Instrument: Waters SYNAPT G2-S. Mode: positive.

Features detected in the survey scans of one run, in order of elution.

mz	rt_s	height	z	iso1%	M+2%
560.235	733	5.1e2	-	-	-
422.188	733	7.5e2	-	-	-
462.184	733	6.0e2	-	-	-
328.351	733	4.5e2	-	-	-
550.244	734	7.9e2	-	-	-
907.244	734	6.7e2	-	-	-
320.110	734	6.4e2	-	-	-
537.259	734	4.1e2	-	-	-
359.119	734	8.1e2	-	-	-
459.469	734	7.7e2	-	-	-
230.243	734	5.6e2	-	-	-
486.182	734	4.5e2	-	-	-
487.503	734	5.3e2	-	-	-
270.142	734	4.7e2	-	-	-
279.129	734	4.2e2	-	-	-
631.265	734	4.2e2	-	-	-
982.263	734	4.1e2	-	-	-
544.162	734	4.2e2	-	-	-
686.195	735	5.3e2	-	-	-
471.173	735	4.9e2	-	-	-
324.145	735	7.1e2	-	-	-
515.207	735	5.7e2	-	-	-
329.096	735	5.2e2	-	-	-
980.266	735	4.4e2	-	-	-
433.156	735	6.2e2	-	-	-
674.305	735	7.1e2	-	-	-
701.309	735	6.6e2	-	-	-
462.194	735	6.5e2	-	-	-
480.208	735	4.7e2	-	-	-
551.251	735	4.5e2	-	-	-
533.237	736	6.0e2	-	-	-
908.248	736	4.7e2	-	-	-
261.074	736	4.6e2	-	-	-
545.215	736	4.5e2	-	-	-
648.285	737	4.5e2	-	-	-
453.182	737	4.8e2	-	-	-
643.267	738	6.1e2	-	-	-
416.151	738	5.0e2	-	-	-
489.184	738	4.4e2	-	-	-
309.003	738	4.4e2	-	-	-
611.173	738	5.4e2	-	-	-
835.230	738	4.4e2	-	-	-
631.259	738	4.3e2	-	-	-
630.275	738	5.6e2	-	-	-
242.281	739	6.0e2	-	-	-
506.214	739	5.7e2	-	-	-
675.305	739	4.5e2	-	-	-
329.102	739	6.7e2	-	-	-
702.304	739	4.6e2	-	-	-
528.191	739	4.5e2	-	-	-
575.286	739	4.4e2	-	-	-
643.258	739	7.4e2	-	-	-
908.240	739	6.4e2	-	-	-
981.259	739	4.5e2	-	-	-
564.264	739	6.1e2	-	-	-
270.141	739	4.6e2	-	-	-
480.207	740	5.7e2	-	-	-
572.218	740	7.7e2	-	-	-
260.089	740	4.1e2	-	-	-
759.220	742	5.5e2	-	-	-
550.252	742	5.2e2	-	-	-
615.199	742	5.0e2	-	-	-
515.205	742	4.9e2	-	-	-
462.201	742	4.7e2	-	-	-
611.307	742	4.3e2	-	-	-
405.163	742	4.2e2	-	-	-
612.173	742	4.1e2	-	-	-
349.324	742	4.1e2	-	-	-
577.243	743	8.5e2	-	-	-
578.249	743	5.4e2	-	-	-
286.306	743	4.7e2	-	-	-
714.297	743	6.6e2	-	-	-
272.091	743	5.8e2	-	-	-
246.075	743	5.5e2	-	-	-
268.294	743	4.7e2	-	-	-
701.305	744	6.3e2	-	-	-
439.212	744	5.0e2	-	-	-
558.252	744	4.4e2	-	-	-
760.214	744	8.0e2	-	-	-
648.280	744	6.2e2	-	-	-
471.169	744	4.5e2	-	-	-
510.247	744	4.5e2	-	-	-
521.202	744	4.2e2	-	-	-
180.996	744	4.1e2	-	-	-
643.260	744	6.4e2	-	-	-
489.193	744	4.9e2	-	-	-
908.244	744	5.1e2	1	73	-
270.140	744	4.4e2	-	-	-
576.269	744	4.4e2	-	-	-
378.159	745	5.1e2	-	-	-
685.192	745	8.0e2	-	-	-
835.224	745	6.1e2	-	-	-
416.149	745	5.5e2	-	-	-
489.180	745	4.3e2	-	-	-
230.244	745	4.1e2	-	-	-
397.138	745	4.3e2	-	-	-
390.160	745	7.8e2	-	-	-
506.207	745	7.8e2	-	-	-
524.223	745	6.7e2	-	-	-
505.227	745	6.4e2	-	-	-
834.230	746	7.4e2	-	-	-
409.174	746	7.0e2	-	-	-
631.260	746	4.8e2	-	-	-
489.202	746	4.6e2	-	-	-
536.157	746	4.3e2	-	-	-
980.263	746	4.2e2	-	-	-
595.253	746	5.1e2	-	-	-
533.222	746	4.5e2	-	-	-
684.197	746	7.3e2	-	-	-
268.295	746	4.2e2	-	-	-
719.313	746	6.9e2	-	-	-
631.272	746	5.8e2	-	-	-
183.082	746	4.8e2	-	-	-
604.270	746	5.3e2	-	-	-
180.099	746	5.1e2	-	-	-
906.243	747	7.4e2	1	67	-
524.215	747	5.1e2	-	-	-
352.209	747	4.3e2	-	-	-
621.281	747	4.3e2	-	-	-
506.213	747	7.5e2	-	-	-
364.135	747	4.6e2	-	-	-
304.079	747	4.4e2	-	-	-
611.174	747	4.4e2	-	-	-
908.246	748	5.5e2	-	-	-
556.233	748	5.0e2	-	-	-
646.821	748	4.2e2	-	-	-
719.321	748	4.2e2	-	-	-
400.136	748	6.2e2	-	-	-
422.188	748	4.9e2	-	-	-
486.182	748	4.9e2	-	-	-
417.164	748	4.8e2	-	-	-
503.209	748	4.5e2	-	-	-
599.224	748	4.1e2	-	-	-
433.157	749	5.6e2	-	-	-
701.306	749	6.5e2	1	62	-
505.223	749	5.5e2	-	-	-
560.235	749	5.1e2	-	-	-
554.282	749	4.2e2	-	-	-
908.232	749	4.2e2	-	-	-
453.181	749	6.1e2	-	-	-
432.177	749	5.4e2	-	-	-
761.210	749	4.6e2	-	-	-
560.217	749	4.5e2	-	-	-
324.141	750	4.9e2	-	-	-
431.157	750	4.2e2	-	-	-
506.208	750	7.8e2	-	-	-
630.268	750	7.5e2	-	-	-
280.113	750	7.1e2	-	-	-
772.345	750	4.9e2	-	-	-
719.308	750	4.6e2	-	-	-
417.161	750	8.0e2	-	-	-
446.130	750	7.4e2	-	-	-
550.247	750	8.3e2	-	-	-
432.168	750	8.1e2	-	-	-
434.190	750	4.6e2	-	-	-
616.253	750	4.2e2	-	-	-
533.233	751	7.9e2	-	-	-
908.242	751	5.8e2	-	-	-
208.094	751	6.9e2	-	-	-
533.217	751	4.3e2	-	-	-
356.110	751	6.7e2	1	28	-
515.207	751	5.9e2	-	-	-
400.133	751	5.0e2	-	-	-
409.175	751	5.9e2	-	-	-
449.194	751	4.8e2	-	-	-
833.214	751	4.1e2	-	-	-
435.171	752	7.8e2	-	-	-
648.275	752	7.6e2	-	-	-
573.229	752	5.3e2	-	-	-
557.214	752	5.2e2	-	-	-
489.181	752	4.9e2	-	-	-
501.182	752	6.6e2	-	-	-
489.198	752	5.7e2	-	-	-
631.269	752	5.5e2	-	-	-
556.232	752	5.2e2	-	-	-
462.206	752	4.3e2	-	-	-
644.270	752	4.1e2	-	-	-
675.307	753	5.3e2	-	-	-
361.136	753	4.3e2	-	-	-
480.221	753	4.1e2	-	-	-
577.255	753	5.3e2	-	-	-
483.248	753	5.0e2	-	-	-
674.299	754	6.6e2	-	-	-
537.259	754	4.7e2	-	-	-
604.272	754	6.9e2	-	-	-
480.211	754	5.5e2	-	-	-
505.225	754	5.6e2	-	-	-
515.211	754	5.4e2	-	-	-
280.092	754	5.2e2	-	-	-
375.092	754	7.8e2	-	-	-
487.497	754	7.3e2	-	-	-
270.139	755	4.4e2	-	-	-
556.237	755	5.4e2	-	-	-
462.185	755	8.0e2	1	41	-
761.204	755	5.1e2	-	-	-
981.251	755	4.3e2	-	-	-
533.225	755	6.8e2	-	-	-
324.142	755	4.8e2	-	-	-
730.271	755	4.5e2	-	-	-
659.239	756	4.3e2	-	-	-
